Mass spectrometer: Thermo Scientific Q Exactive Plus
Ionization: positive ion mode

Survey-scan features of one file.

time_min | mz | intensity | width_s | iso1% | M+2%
12.72 | 542.3525 | 6.2e5 | 5 | 44 | -
12.72 | 256.2268 | 5.8e5 | 6 | - | -
12.72 | 865.3007 | 5.4e5 | 4 | - | -
12.72 | 917.4232 | 5.2e5 | 3 | 105 | -
12.72 | 105.0697 | 5.0e5 | 4 | - | -
12.72 | 895.4088 | 4.8e5 | 5 | 133 | -
12.73 | 429.1170 | 3.8e6 | 3 | 26 | -
12.73 | 446.1435 | 3.7e6 | 3 | 23 | -
12.73 | 119.0830 | 1.9e6 | 4 | - | -
12.73 | 347.2211 | 1.5e6 | 3 | - | -
12.73 | 533.3280 | 8.7e5 | 5 | 31 | -
12.73 | 873.3965 | 8.4e5 | 3 | 69 | -
12.73 | 556.3683 | 8.3e5 | 5 | - | -
12.73 | 451.0992 | 7.2e5 | 5 | - | -
12.73 | 867.3689 | 5.4e5 | 4 | 53 | -
12.73 | 500.3422 | 4.9e5 | 6 | 72 | -
12.75 | 460.2684 | 1.4e6 | 7 | 34 | -
12.75 | 453.1664 | 1.0e6 | 5 | 27 | -
12.75 | 446.2527 | 7.6e5 | 6 | 42 | 86
12.75 | 829.3701 | 6.9e5 | 4 | 120 | -
12.75 | 478.3289 | 6.3e5 | 5 | 48 | -
12.75 | 456.3162 | 5.3e5 | 4 | - | -
12.75 | 851.8858 | 4.7e5 | 5 | - | -
12.76 | 92.0368 | 2.0e6 | 57 | 5 | -
12.76 | 417.3356 | 1.5e6 | 4 | - | -
12.76 | 807.3576 | 8.3e5 | 5 | 85 | -
12.76 | 785.3448 | 7.6e5 | 4 | 74 | -
12.76 | 183.0802 | 4.9e5 | 3 | - | -
12.77 | 440.2845 | 2.0e6 | 5 | 20 | -
12.77 | 468.2794 | 9.7e5 | 4 | 37 | -
12.77 | 763.3321 | 6.6e5 | 4 | 68 | -
12.77 | 399.3250 | 5.6e5 | 3 | - | -
12.79 | 466.3517 | 1.2e6 | 4 | 27 | -
12.79 | 760.1854 | 6.7e5 | 2 | - | -
12.79 | 741.3185 | 5.8e5 | 5 | 96 | -
12.79 | 743.1590 | 5.6e5 | 2 | - | -
12.80 | 297.2421 | 8.8e5 | 4 | 18 | -
12.80 | 431.3148 | 7.6e5 | 4 | 29 | -
12.80 | 610.4256 | 5.7e5 | 4 | 70 | -
12.80 | 632.4388 | 4.9e5 | 5 | 43 | -
12.80 | 719.3052 | 4.9e5 | 4 | 86 | -
12.80 | 288.2530 | 4.8e5 | 2 | - | -
12.81 | 111.0201 | 2.4e6 | 40 | - | -
12.81 | 716.5078 | 1.7e6 | 3 | 45 | -
12.81 | 84.0809 | 1.5e6 | 127 | - | -
12.81 | 286.3101 | 1.2e6 | 5 | 15 | -
12.81 | 588.4124 | 5.1e5 | 4 | 59 | -
12.82 | 272.2945 | 7.7e5 | 13 | 18 | -
12.82 | 566.3996 | 5.6e5 | 5 | 60 | -
12.84 | 314.3049 | 7.5e5 | 4 | 23 | -
12.84 | 804.2118 | 6.9e5 | 2 | - | -
12.84 | 787.1849 | 5.0e5 | 2 | - | -
12.85 | 542.3888 | 3.1e6 | 5 | 28 | 24
12.85 | 851.3962 | 2.1e6 | 3 | 48 | -
12.85 | 846.4408 | 1.8e6 | 3 | 54 | -
12.85 | 614.4464 | 1.2e6 | 6 | 35 | -
12.85 | 522.3732 | 1.0e6 | 4 | 42 | -
12.85 | 299.1487 | 5.7e5 | 3 | - | -
12.85 | 525.3620 | 5.3e5 | 5 | - | -
12.86 | 500.3602 | 9.3e5 | 5 | 48 | -
12.86 | 478.3471 | 9.2e5 | 5 | 48 | -
12.88 | 454.3005 | 3.8e6 | 5 | 21 | 4
12.89 | 327.3367 | 9.3e5 | 4 | 19 | -
12.89 | 456.3341 | 9.0e5 | 4 | 50 | -
12.89 | 434.3213 | 6.0e5 | 5 | 49 | -
12.90 | 244.2270 | 4.0e6 | 3 | 15 | -
12.90 | 526.3574 | 9.0e5 | 4 | 31 | -
12.93 | 227.2004 | 2.0e6 | 3 | 15 | -
12.93 | 470.3257 | 1.8e6 | 3 | 29 | -
12.93 | 714.4925 | 4.8e5 | 3 | - | -
12.95 | 385.3419 | 7.0e5 | 3 | - | -
12.97 | 316.3207 | 2.2e6 | 6 | 19 | -
12.97 | 346.3312 | 7.0e5 | 5 | 21 | -
12.97 | 688.4829 | 6.3e5 | 9 | 41 | -
12.98 | 328.3205 | 5.8e5 | 5 | 24 | -
12.98 | 507.3498 | 5.1e5 | 4 | 58 | -
12.98 | 529.3629 | 4.9e5 | 4 | 52 | -
12.99 | 631.1410 | 2.3e6 | 3 | 29 | -
12.99 | 626.1854 | 1.7e6 | 3 | 35 | -
12.99 | 609.1589 | 9.9e5 | 3 | - | -
12.99 | 99.5121 | 9.4e5 | 73 | - | -
12.99 | 600.3937 | 6.4e5 | 5 | 36 | -
12.99 | 485.3368 | 5.2e5 | 5 | 59 | -
13.00 | 339.2678 | 2.3e6 | 3 | 26 | -
13.00 | 657.4770 | 1.0e6 | 6 | 38 | 9
13.00 | 540.3727 | 7.9e5 | 4 | 26 | -
13.00 | 679.4591 | 7.4e5 | 5 | 43 | -
13.00 | 382.0869 | 6.5e5 | 3 | - | -
13.00 | 488.2449 | 6.3e5 | 3 | 26 | 42
13.00 | 614.4098 | 6.0e5 | 5 | 30 | -
13.00 | 463.3238 | 5.6e5 | 4 | 50 | -
13.00 | 337.2344 | 4.7e5 | 5 | - | -
13.02 | 111.0200 | 2.6e6 | 9 | - | -
13.02 | 92.0367 | 1.8e6 | 58 | - | -
13.02 | 419.3514 | 1.8e6 | 2 | 29 | -
13.02 | 401.3409 | 1.1e6 | 2 | 24 | -
13.02 | 569.3884 | 8.3e5 | 6 | 30 | -
13.02 | 383.3303 | 7.7e5 | 5 | 28 | -
13.03 | 526.3211 | 8.8e5 | 4 | 25 | -
13.04 | 416.3548 | 1.0e6 | 3 | - | -
13.04 | 353.3522 | 6.4e5 | 5 | 25 | -
13.04 | 617.4341 | 4.7e5 | 5 | 72 | -
13.06 | 498.3264 | 2.5e6 | 5 | 28 | 5
13.06 | 286.3102 | 1.8e6 | 5 | 18 | -
13.06 | 462.3419 | 9.0e5 | 2 | - | -
13.06 | 595.4208 | 5.0e5 | 6 | 70 | -
13.07 | 314.3050 | 3.6e6 | 4 | 20 | -
13.07 | 326.3050 | 9.0e5 | 4 | 18 | -
13.08 | 411.3576 | 1.0e6 | 3 | 22 | -
13.08 | 356.3520 | 9.7e5 | 5 | 21 | -
13.08 | 573.4075 | 6.1e5 | 5 | 62 | -
13.08 | 299.2578 | 5.8e5 | 3 | - | -
13.08 | 520.3389 | 5.1e5 | 3 | 53 | -
13.10 | 366.2847 | 1.8e6 | 3 | - | -
13.10 | 410.3108 | 1.6e6 | 3 | 21 | -
13.10 | 454.3368 | 1.1e6 | 3 | - | -
13.10 | 355.2628 | 9.4e5 | 3 | 29 | -
13.10 | 551.3941 | 7.7e5 | 5 | 53 | -
13.10 | 322.2585 | 7.6e5 | 3 | - | -
13.10 | 498.3629 | 6.7e5 | 2 | - | -
13.10 | 199.1689 | 6.0e5 | 3 | - | -
13.10 | 349.2582 | 5.5e5 | 2 | - | -
13.10 | 327.2140 | 4.7e5 | 3 | - | -
13.11 | 284.2946 | 2.0e6 | 5 | 17 | -
13.11 | 408.3103 | 1.3e6 | 3 | 22 | -
13.11 | 328.3207 | 8.6e5 | 3 | - | -
13.11 | 529.3809 | 8.3e5 | 6 | 54 | -
13.11 | 401.3419 | 5.2e5 | 4 | - | -
13.12 | 507.3679 | 9.8e5 | 6 | 47 | -
13.14 | 400.3416 | 8.4e5 | 3 | - | -
13.15 | 417.2953 | 4.1e6 | 3 | 22 | -
13.15 | 354.2846 | 4.0e6 | 4 | 18 | -
13.15 | 600.4308 | 2.4e6 | 5 | 29 | 6
13.15 | 118.0861 | 1.4e6 | 101 | - | -
13.15 | 485.3548 | 1.1e6 | 6 | 43 | -
13.15 | 399.3578 | 9.9e5 | 3 | 25 | -
13.15 | 439.2774 | 5.0e5 | 5 | - | -
13.16 | 512.3419 | 4.1e6 | 4 | 25 | -
13.16 | 394.2771 | 1.2e6 | 3 | 25 | -
13.16 | 463.3419 | 1.1e6 | 6 | 43 | -
13.16 | 672.4880 | 9.3e5 | 7 | 38 | -
13.16 | 306.2425 | 6.3e5 | 3 | - | -
13.18 | 584.3994 | 9.6e5 | 6 | 31 | -
13.18 | 441.3288 | 6.8e5 | 5 | 50 | -
13.19 | 296.2244 | 4.7e5 | 5 | - | -
13.20 | 383.3303 | 1.5e6 | 3 | 31 | -
13.20 | 311.1672 | 1.0e6 | 3 | - | -
13.20 | 401.3409 | 9.6e5 | 3 | 27 | -
13.20 | 332.3308 | 6.5e5 | 5 | 28 | -
13.20 | 558.3840 | 5.3e5 | 5 | 63 | -
13.22 | 349.2371 | 8.6e5 | 3 | - | -
13.22 | 165.0908 | 6.0e5 | 3 | - | -
13.23 | 468.3677 | 2.3e6 | 3 | 28 | -
13.23 | 415.3201 | 1.2e6 | 3 | 30 | -
13.23 | 345.2421 | 9.8e5 | 2 | - | -
13.24 | 492.3446 | 6.2e5 | 5 | 48 | -
13.24 | 514.3579 | 5.0e5 | 5 | 59 | -
13.24 | 746.5246 | 4.9e5 | 10 | 39 | -
13.26 | 291.1951 | 9.2e5 | 3 | - | -
13.26 | 276.1592 | 8.7e5 | 2 | - | -
13.26 | 438.3060 | 4.9e5 | 3 | - | -
13.26 | 457.3669 | 4.6e5 | 2 | - | -
13.27 | 111.0200 | 2.9e6 | 45 | - | -
13.27 | 112.0178 | 1.2e6 | 73 | - | -
13.27 | 139.9877 | 9.7e5 | 71 | - | -
13.27 | 298.3103 | 7.6e5 | 6 | 20 | -
13.27 | 470.3320 | 4.7e5 | 5 | 61 | -
13.28 | 584.3626 | 6.1e5 | 4 | 32 | -
13.28 | 223.9882 | 5.8e5 | 72 | - | -
13.28 | 598.4152 | 4.9e5 | 4 | 31 | -
13.30 | 644.4569 | 4.1e6 | 7 | 34 | 12
13.30 | 732.5455 | 2.8e6 | 7 | 41 | 11
13.30 | 454.2923 | 2.7e6 | 3 | 24 | -
13.30 | 556.4032 | 8.9e5 | 5 | 27 | -
13.30 | 715.5193 | 5.1e5 | 7 | 42 | 15
13.31 | 196.1514 | 8.6e5 | 3 | - | -
13.31 | 627.4307 | 4.9e5 | 7 | 34 | -
13.32 | 556.3685 | 2.2e6 | 5 | 28 | -
13.32 | 255.2317 | 2.0e6 | 3 | 16 | -
13.32 | 345.2421 | 1.9e6 | 3 | 21 | -
13.32 | 512.3784 | 1.3e6 | 5 | 25 | -
13.34 | 496.3389 | 1.6e6 | 3 | 23 | -
13.34 | 602.4288 | 6.4e5 | 6 | 51 | -
13.34 | 454.3368 | 5.8e5 | 2 | - | -
13.35 | 424.3262 | 3.6e6 | 4 | 22 | -
13.35 | 468.3524 | 2.5e6 | 4 | 24 | -
13.35 | 366.2846 | 8.7e5 | 2 | - | -
13.35 | 580.4154 | 7.6e5 | 5 | 64 | -
13.35 | 410.3107 | 7.5e5 | 3 | - | -
13.35 | 429.2817 | 6.9e5 | 6 | - | -
13.35 | 322.2585 | 6.2e5 | 3 | - | -
13.36 | 380.3000 | 2.8e6 | 3 | 19 | -
13.36 | 643.1410 | 2.4e6 | 3 | 33 | -
13.36 | 621.1590 | 1.8e6 | 3 | 36 | -
13.36 | 385.2555 | 8.7e5 | 2 | - | -
13.36 | 558.4021 | 8.3e5 | 6 | 65 | -
13.36 | 363.2735 | 7.5e5 | 2 | - | -
13.36 | 687.1669 | 6.4e5 | 2 | 35 | -
13.38 | 536.3886 | 9.8e5 | 6 | 54 | -
13.38 | 336.2740 | 6.4e5 | 5 | 19 | -
13.39 | 358.3675 | 1.5e6 | 5 | 25 | -
13.39 | 534.4506 | 5.3e5 | 3 | - | -
13.39 | 341.2295 | 4.7e5 | 4 | - | -
13.40 | 431.3110 | 3.5e6 | 4 | 25 | -
13.40 | 514.3756 | 1.2e6 | 6 | 52 | -
13.40 | 471.3391 | 9.9e5 | 2 | 42 | -
13.40 | 297.2422 | 5.9e5 | 3 | - | -
13.40 | 453.2928 | 5.1e5 | 4 | - | -
13.42 | 492.3626 | 1.1e6 | 6 | 51 | -
13.43 | 570.3840 | 2.8e6 | 5 | 28 | 5
13.43 | 658.4725 | 1.7e6 | 6 | 35 | -
13.43 | 449.3264 | 1.5e6 | 3 | 49 | -
13.43 | 311.1638 | 9.6e5 | 3 | - | -
13.43 | 587.4040 | 5.0e5 | 4 | 57 | -
13.44 | 427.3136 | 2.6e6 | 3 | 50 | -
13.44 | 470.3496 | 1.0e6 | 6 | 49 | -
13.44 | 642.4413 | 8.9e5 | 6 | 39 | -
13.44 | 418.8002 | 5.0e5 | 3 | - | -
13.46 | 599.1151 | 1.4e6 | 3 | 31 | -
13.46 | 792.5659 | 1.4e6 | 4 | 44 | -
13.46 | 405.3004 | 1.1e6 | 4 | - | -
13.46 | 336.5431 | 1.1e6 | 3 | 35 | -
13.46 | 577.1331 | 9.3e5 | 3 | - | -
13.46 | 357.0565 | 9.0e5 | 3 | 31 | -
13.46 | 730.5296 | 8.7e5 | 7 | 35 | -
13.46 | 396.7873 | 5.7e5 | 2 | 27 | -
13.46 | 565.3916 | 5.6e5 | 4 | 57 | -
13.47 | 450.2034 | 3.3e6 | 3 | - | -
13.47 | 235.1690 | 2.3e6 | 3 | - | -
13.47 | 433.1770 | 1.9e6 | 3 | - | -
13.47 | 271.2264 | 1.4e6 | 3 | - | -
13.47 | 204.1381 | 6.5e5 | 2 | - | -
13.47 | 448.3366 | 6.1e5 | 6 | 52 | -
13.48 | 322.2583 | 4.5e6 | 3 | - | -
13.48 | 748.5398 | 3.4e6 | 3 | 37 | 13
13.48 | 327.2136 | 3.4e6 | 3 | - | -
13.48 | 249.1846 | 2.0e6 | 3 | - | -
13.48 | 305.2318 | 8.4e5 | 3 | - | -
13.48 | 287.2212 | 7.6e5 | 2 | - | -
13.48 | 543.3770 | 5.3e5 | 5 | 60 | -
13.50 | 438.2968 | 1.8e6 | 4 | 25 | -
13.50 | 586.4149 | 1.2e6 | 4 | - | -
13.50 | 428.3726 | 1.0e6 | 3 | 32 | -
13.50 | 349.2578 | 8.9e5 | 6 | - | -
13.50 | 521.3647 | 6.2e5 | 6 | 47 | -
13.50 | 630.4412 | 6.1e5 | 5 | - | -
13.51 | 498.3625 | 3.4e6 | 4 | 25 | -
13.51 | 371.2397 | 2.7e6 | 3 | 17 | -
13.51 | 542.3883 | 2.1e6 | 3 | 22 | -
13.51 | 415.2657 | 1.6e6 | 4 | 19 | -
13.51 | 665.4431 | 9.6e5 | 2 | 33 | -
13.51 | 643.4616 | 9.1e5 | 2 | - | -
13.51 | 110.5216 | 7.5e5 | 36 | - | -
13.51 | 642.4045 | 7.0e5 | 5 | - | -
13.51 | 566.3849 | 6.2e5 | 2 | - | -
13.51 | 414.2266 | 6.0e5 | 5 | - | -
13.51 | 804.5656 | 5.8e5 | 11 | 49 | -
13.51 | 393.2836 | 5.8e5 | 3 | - | -
13.51 | 716.4775 | 5.7e5 | 5 | 37 | -
13.52 | 308.2790 | 3.5e6 | 4 | - | -
13.52 | 291.2524 | 1.5e6 | 4 | - | -
13.52 | 89.5065 | 9.9e5 | 37 | - | -
13.52 | 313.2344 | 8.2e5 | 3 | - | -
13.52 | 614.4461 | 7.9e5 | 3 | - | -
13.52 | 522.3724 | 7.5e5 | 3 | 52 | -
13.52 | 459.2921 | 7.2e5 | 4 | - | -
13.52 | 499.3516 | 6.2e5 | 6 | 61 | -
13.53 | 621.4170 | 1.6e6 | 3 | 28 | -
13.53 | 599.4352 | 1.5e6 | 3 | - | -
13.53 | 312.2527 | 8.2e5 | 3 | - | -
13.53 | 477.3391 | 6.5e5 | 5 | 56 | -
13.55 | 555.4093 | 3.5e6 | 3 | - | -
13.55 | 577.3909 | 3.4e6 | 3 | 33 | -
13.55 | 500.3597 | 1.5e6 | 4 | 51 | -
13.55 | 570.4200 | 1.0e6 | 3 | - | -
13.56 | 653.4624 | 1.0e6 | 4 | 47 | -
13.56 | 675.4751 | 6.0e5 | 6 | - | -
13.56 | 656.4572 | 4.7e5 | 5 | - | -
13.57 | 614.4096 | 3.9e6 | 4 | 31 | -
13.57 | 478.3470 | 3.3e6 | 3 | 53 | -
13.57 | 526.3935 | 1.9e6 | 3 | 27 | -
13.57 | 281.2469 | 9.7e5 | 4 | - | -
13.57 | 609.4360 | 8.9e5 | 5 | 32 | -
13.57 | 184.9853 | 5.1e5 | 51 | - | -
13.59 | 790.5868 | 3.7e6 | 7 | 51 | 17
13.59 | 89.5065 | 1.7e6 | 18 | - | -
13.59 | 468.3875 | 1.6e6 | 2 | - | -
13.59 | 269.2080 | 1.5e6 | 2 | - | -
13.59 | 89.0583 | 1.5e6 | 4 | - | -
13.59 | 89.0599 | 1.4e6 | 4 | - | -
13.59 | 540.5337 | 1.4e6 | 45 | 36 | -
13.59 | 85.1000 | 1.3e6 | 4 | - | -
13.59 | 247.2263 | 1.3e6 | 2 | - | -
13.59 | 387.2835 | 8.8e5 | 5 | 35 | -
13.59 | 631.4496 | 8.3e5 | 5 | 55 | -
13.59 | 894.6326 | 7.6e5 | 2 | - | -
13.59 | 795.5424 | 7.1e5 | 5 | 33 | -
13.59 | 773.5603 | 6.4e5 | 5 | - | -
13.59 | 685.4717 | 5.8e5 | 6 | - | -
13.59 | 707.4539 | 5.4e5 | 5 | - | -
13.59 | 97.4240 | 5.2e5 | 8 | - | -
13.60 | 151.0961 | 4.2e6 | 3 | - | -
13.60 | 424.3620 | 2.3e6 | 3 | - | -
13.60 | 482.3678 | 2.1e6 | 3 | 36 | -
13.60 | 195.1223 | 2.0e6 | 3 | - | -
13.60 | 380.3358 | 1.5e6 | 3 | - | -
13.60 | 239.1486 | 1.4e6 | 2 | - | -
13.60 | 85.1014 | 1.1e6 | 3 | - | -
13.60 | 330.2629 | 9.0e5 | 3 | - | -
13.60 | 133.0858 | 5.7e5 | 2 | - | -
13.60 | 99.0812 | 5.1e5 | 2 | - | -
13.60 | 99.0135 | 5.0e5 | 32 | - | -
13.61 | 438.3416 | 2.1e6 | 3 | 29 | -
13.61 | 425.8077 | 1.7e6 | 2 | 38 | -
13.61 | 850.6077 | 1.7e6 | 2 | - | -
13.61 | 322.2734 | 1.1e6 | 5 | - | -
13.61 | 436.7994 | 9.3e5 | 2 | - | -
13.61 | 609.9373 | 7.5e5 | 5 | 38 | -
13.61 | 682.4646 | 5.0e5 | 5 | - | -
13.63 | 375.2513 | 1.3e6 | 3 | 23 | -
13.63 | 501.3539 | 1.1e6 | 6 | - | -
13.63 | 532.3832 | 9.9e5 | 2 | - | -
13.63 | 272.2582 | 8.6e5 | 4 | - | -
13.63 | 587.4229 | 8.2e5 | 6 | 114 | -
13.63 | 443.3510 | 7.3e5 | 5 | 34 | -
13.64 | 412.3081 | 2.9e6 | 4 | 39 | -
13.64 | 488.3574 | 2.3e6 | 2 | 28 | -
13.64 | 353.2682 | 2.1e6 | 3 | - | -
13.64 | 403.7949 | 2.0e6 | 2 | 39 | -
13.64 | 414.7858 | 1.3e6 | 2 | 36 | -
13.64 | 394.3160 | 1.1e6 | 3 | 20 | -
13.64 | 565.4099 | 1.1e6 | 6 | 59 | -
13.65 | 405.2606 | 2.7e6 | 3 | 20 | -
13.65 | 227.1276 | 1.5e6 | 2 | - | -
13.65 | 383.2786 | 1.4e6 | 3 | - | -
13.65 | 121.0646 | 5.3e5 | 2 | - | -
13.67 | 543.3967 | 1.2e6 | 6 | 55 | -
13.67 | 381.7819 | 1.0e6 | 2 | - | -
13.67 | 835.1827 | 9.0e5 | 2 | - | -
13.67 | 219.1742 | 8.2e5 | 3 | - | -
13.67 | 373.2689 | 7.8e5 | 3 | - | -
13.67 | 830.2277 | 7.6e5 | 2 | - | -
13.68 | 628.4256 | 2.3e6 | 5 | 34 | 9
13.69 | 723.4856 | 1.1e6 | 3 | - | -
13.69 | 644.4571 | 6.0e5 | 5 | 32 | -
13.71 | 716.5140 | 1.5e6 | 9 | 38 | -
13.71 | 521.3835 | 1.4e6 | 6 | 52 | -
13.71 | 600.4307 | 1.1e6 | 4 | 33 | -
13.71 | 700.4827 | 9.5e5 | 6 | 22 | -
13.71 | 270.2425 | 6.3e5 | 3 | - | -
13.71 | 594.4125 | 5.3e5 | 6 | 62 | -
13.72 | 679.4588 | 2.1e6 | 3 | 37 | -
13.72 | 657.4772 | 1.5e6 | 3 | 46 | -
13.72 | 556.4045 | 1.5e6 | 5 | 27 | -
13.72 | 499.3714 | 1.4e6 | 7 | 62 | -
13.73 | 572.3997 | 6.4e5 | 5 | 64 | -
13.74 | 635.4327 | 3.8e6 | 3 | 34 | -
13.74 | 613.4510 | 3.2e6 | 3 | 34 | -
13.74 | 500.3594 | 1.4e6 | 2 | - | -
13.74 | 661.4641 | 1.1e6 | 4 | - | -
13.74 | 550.3862 | 9.2e5 | 5 | 54 | -
13.74 | 788.5707 | 8.2e5 | 8 | 48 | -
13.74 | 639.4820 | 5.5e5 | 4 | - | -
13.74 | 513.3836 | 4.9e5 | 6 | - | -
13.76 | 477.3575 | 1.3e6 | 7 | 65 | -
13.77 | 478.3469 | 2.0e6 | 3 | 50 | -
13.77 | 269.2472 | 1.2e6 | 3 | - | -
13.77 | 528.3730 | 8.6e5 | 5 | 68 | -
13.77 | 862.6076 | 5.6e5 | 9 | 42 | -
13.77 | 200.9953 | 5.0e5 | 27 | - | -
13.78 | 279.1587 | 4.0e6 | 4 | - | -
13.78 | 456.3340 | 3.9e6 | 4 | 50 | -
13.78 | 203.1792 | 3.2e6 | 3 | - | -
13.78 | 149.0231 | 2.4e6 | 4 | - | -
13.78 | 297.2420 | 7.9e5 | 6 | 24 | -
13.78 | 279.2315 | 5.1e5 | 6 | - | -
13.80 | 214.2162 | 2.8e6 | 3 | - | -
13.80 | 791.1558 | 1.3e6 | 3 | - | -
13.80 | 110.5216 | 9.9e5 | 18 | - | -
13.80 | 506.3601 | 9.0e5 | 5 | 58 | -
13.80 | 563.3549 | 5.5e5 | 2 | - | -
13.80 | 479.3718 | 5.4e5 | 5 | - | -
13.80 | 746.5256 | 5.1e5 | 5 | - | -
13.80 | 447.8205 | 5.0e5 | 3 | - | -
13.81 | 672.4513 | 2.9e6 | 5 | 36 | 9
13.81 | 786.2010 | 2.9e6 | 3 | 46 | -
13.81 | 672.4874 | 2.0e6 | 3 | 37 | -
13.81 | 425.8073 | 9.6e5 | 2 | - | -
13.81 | 228.2319 | 7.7e5 | 5 | - | -
13.81 | 484.3471 | 7.2e5 | 6 | 48 | -
13.81 | 704.4956 | 5.3e5 | 9 | 88 | -
13.82 | 412.3077 | 2.1e6 | 2 | 41 | -
13.82 | 336.2738 | 1.8e6 | 3 | - | -
13.82 | 341.2294 | 1.8e6 | 3 | - | -
13.82 | 526.4304 | 1.6e6 | 3 | - | -
13.82 | 714.4974 | 4.9e5 | 5 | - | -
13.84 | 760.5396 | 4.2e6 | 7 | 44 | -
13.84 | 806.5817 | 2.7e6 | 3 | 55 | 17
13.84 | 385.2553 | 2.6e6 | 4 | 21 | -
13.84 | 644.4570 | 9.8e5 | 4 | - | -
